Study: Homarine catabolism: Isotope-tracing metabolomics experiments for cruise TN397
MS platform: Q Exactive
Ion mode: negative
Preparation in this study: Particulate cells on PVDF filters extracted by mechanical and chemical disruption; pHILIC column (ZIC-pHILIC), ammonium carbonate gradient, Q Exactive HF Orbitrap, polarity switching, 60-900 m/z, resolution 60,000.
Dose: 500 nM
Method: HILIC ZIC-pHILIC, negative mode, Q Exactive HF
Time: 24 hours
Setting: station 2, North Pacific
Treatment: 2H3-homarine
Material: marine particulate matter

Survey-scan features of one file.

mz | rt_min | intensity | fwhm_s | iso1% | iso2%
136.051 | 8.69 | 2.3e5 | 45 | - | -
138.874 | 8.69 | 5.9e4 | 18 | - | -
185.082 | 8.69 | 4.8e4 | 17 | - | -
186.043 | 8.69 | 4.0e4 | 12 | - | -
136.862 | 8.69 | 4.0e4 | 16 | - | -
256.059 | 8.70 | 1.5e5 | 17 | - | -
155.910 | 8.70 | 1.2e5 | 17 | - | -
312.909 | 8.70 | 7.3e4 | 29 | - | -
92.927 | 8.72 | 3.8e5 | 6 | - | -
134.894 | 8.72 | 2.8e5 | 85 | - | -
330.919 | 8.72 | 1.2e5 | 38 | - | -
132.867 | 8.72 | 1.1e5 | 65 | - | -
157.907 | 8.72 | 6.9e4 | 29 | - | -
182.929 | 8.72 | 4.2e4 | 15 | - | -
216.029 | 8.74 | 4.7e4 | 11 | - | -
210.931 | 8.75 | 3.8e5 | 42 | - | -
96.921 | 8.75 | 6.0e4 | 8 | - | -
258.056 | 8.75 | 5.4e4 | 10 | - | -
136.877 | 8.75 | 5.0e4 | 50 | - | -
180.052 | 8.77 | 3.6e5 | 14 | - | -
407.156 | 8.77 | 6.5e4 | 13 | - | -
178.036 | 8.77 | 6.4e4 | 19 | - | -
278.055 | 8.77 | 5.8e4 | 14 | - | -
188.093 | 8.77 | 5.4e4 | 27 | - | -
332.916 | 8.78 | 5.5e4 | 39 | - | -
79.956 | 8.78 | 4.7e4 | 46 | - | -
171.138 | 8.80 | 4.3e4 | 16 | - | -
136.891 | 8.81 | 8.9e4 | 61 | - | -
242.078 | 8.81 | 5.0e4 | 11 | - | -
92.927 | 8.83 | 4.5e5 | 7 | - | -
156.997 | 8.83 | 1.2e5 | 59 | - | -
134.864 | 8.83 | 7.8e4 | 88 | - | -
258.921 | 8.83 | 5.4e4 | 23 | - | -
154.017 | 8.84 | 2.4e5 | 27 | - | -
105.045 | 8.86 | 1.7e5 | 15 | - | -
96.921 | 8.86 | 6.1e4 | 8 | - | -
161.083 | 8.86 | 4.8e4 | 33 | - | -
122.035 | 8.87 | 2.9e5 | 7 | - | -
90.009 | 8.87 | 1.8e5 | 22 | - | -
119.024 | 8.87 | 1.1e5 | 6 | - | -
202.073 | 8.87 | 7.2e4 | 17 | - | -
179.057 | 8.87 | 7.2e4 | 5 | - | -
96.008 | 8.87 | 7.1e4 | 55 | - | -
174.078 | 8.87 | 6.2e4 | 12 | - | -
184.062 | 8.87 | 6.2e4 | 35 | - | -
133.040 | 8.87 | 5.9e4 | 23 | - | -
135.030 | 8.87 | 5.8e4 | 15 | - | -
188.057 | 8.87 | 5.3e4 | 6 | - | -
151.062 | 8.87 | 4.5e4 | 30 | - | -
225.089 | 8.87 | 4.4e4 | 14 | - | -
119.060 | 8.87 | 3.9e4 | 29 | - | -
247.061 | 8.89 | 6.7e4 | 16 | - | -
160.097 | 8.89 | 5.7e4 | 11 | - | -
174.025 | 8.89 | 3.8e4 | 7 | - | -
196.065 | 8.90 | 1.7e5 | 106 | - | -
101.023 | 8.90 | 7.6e4 | 20 | - | -
196.074 | 8.93 | 7.8e4 | 15 | - | -
94.924 | 8.96 | 3.5e5 | 28 | - | -
286.912 | 8.96 | 1.3e5 | 36 | - | -
155.011 | 8.96 | 1.3e5 | 22 | - | -
133.015 | 8.96 | 7.8e4 | 10 | - | -
248.054 | 8.98 | 2.7e5 | 127 | - | -
185.022 | 8.98 | 5.5e4 | 14 | - | -
143.045 | 8.98 | 4.3e4 | 30 | - | -
186.018 | 9.00 | 2.2e5 | 11 | - | -
175.061 | 9.00 | 1.8e5 | 18 | - | -
209.934 | 9.00 | 8.9e4 | 39 | - | -
188.015 | 9.00 | 7.4e4 | 9 | - | -
211.931 | 9.01 | 4.5e4 | 8 | - | -
270.112 | 9.03 | 1.6e5 | 15 | - | -
272.109 | 9.03 | 4.7e4 | 15 | - | -
127.050 | 9.03 | 4.2e4 | 18 | - | -
135.894 | 9.03 | 3.9e4 | 37 | - | -
183.067 | 9.04 | 3.8e4 | 5 | - | -
94.924 | 9.06 | 3.8e5 | 7 | - | -
96.921 | 9.06 | 8.3e4 | 26 | - | -
258.099 | 9.06 | 6.6e4 | 10 | - | -
211.038 | 9.06 | 5.1e4 | 16 | - | -
132.885 | 9.07 | 1.1e5 | 38 | - | -
61.998 | 9.09 | 7.9e4 | 27 | - | -
61.036 | 9.09 | 5.5e4 | 25 | - | -
186.043 | 9.09 | 4.4e4 | 27 | - | -
93.020 | 9.10 | 5.4e4 | 15 | - | -
110.043 | 9.10 | 3.8e4 | 26 | - | -
112.998 | 9.13 | 1.3e5 | 83 | - | -
99.019 | 9.13 | 1.2e5 | 5 | - | -
92.024 | 9.15 | 4.5e5 | 76 | - | -
91.029 | 9.15 | 4.0e5 | 33 | - | -
288.909 | 9.15 | 5.6e4 | 33 | - | -
289.070 | 9.15 | 5.0e4 | 11 | - | -
135.030 | 9.15 | 4.5e4 | 17 | - | -
195.044 | 9.15 | 4.5e4 | 22 | - | -
256.236 | 9.15 | 4.5e4 | 17 | - | -
84.027 | 9.15 | 4.0e4 | 47 | - | -
131.001 | 9.15 | 3.9e4 | 4 | - | -
76.003 | 9.16 | 4.0e4 | 18 | - | -
97.018 | 9.16 | 3.9e4 | 18 | - | -
61.018 | 9.18 | 2.0e5 | 10 | - | -
412.148 | 9.19 | 1.0e5 | 15 | 26 | -
259.130 | 9.19 | 8.7e4 | 26 | - | -
